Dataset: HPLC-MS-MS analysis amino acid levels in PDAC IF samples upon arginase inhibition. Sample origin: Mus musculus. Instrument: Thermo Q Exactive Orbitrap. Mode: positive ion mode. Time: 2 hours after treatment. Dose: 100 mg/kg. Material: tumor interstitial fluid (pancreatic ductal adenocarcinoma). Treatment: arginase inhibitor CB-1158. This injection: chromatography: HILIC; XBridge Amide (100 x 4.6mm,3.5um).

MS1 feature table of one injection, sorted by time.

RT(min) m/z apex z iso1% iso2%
7.18 166.110 8.3e4 - - -
7.18 166.098 8.2e4 - - -
7.18 365.126 6.8e4 - - -
7.18 107.049 6.3e4 - - -
7.18 202.107 5.6e4 - - -
7.18 476.756 5.6e4 - - -
7.18 116.891 5.1e4 - - -
7.18 309.983 5.0e4 - - -
7.18 77.038 4.4e4 - - -
7.18 301.186 3.7e4 - - -
7.21 242.099 7.7e5 - - -
7.21 169.084 7.2e5 - - -
7.21 258.073 6.6e5 - - -
7.21 80.948 4.8e5 - - -
7.21 140.125 3.8e5 - - -
7.21 229.154 3.4e5 - - -
7.21 236.051 3.0e5 - - -
7.21 131.049 2.7e5 - - -
7.21 231.084 2.3e5 - - -
7.21 82.945 1.8e5 - - -
7.21 132.093 1.8e5 - - -
7.21 192.065 1.8e5 - - -
7.21 103.054 1.7e5 - - -
7.21 226.024 1.5e5 - - -
7.21 226.128 1.4e5 - - -
7.21 247.057 1.4e5 - - -
7.21 287.125 1.3e5 - - -
7.21 139.106 1.1e5 - - -
7.21 102.091 1.0e5 - - -
7.21 170.854 8.3e4 - - -
7.21 296.063 7.5e4 - - -
7.21 244.190 7.2e4 - - -
7.21 312.037 7.2e4 - - -
7.21 121.078 6.9e4 - - -
7.21 252.025 6.6e4 - - -
7.21 204.123 5.9e4 - - -
7.21 227.079 5.1e4 - - -
7.23 139.112 7.5e5 - - -
7.23 180.145 7.0e5 - - -
7.23 139.111 3.5e5 - - -
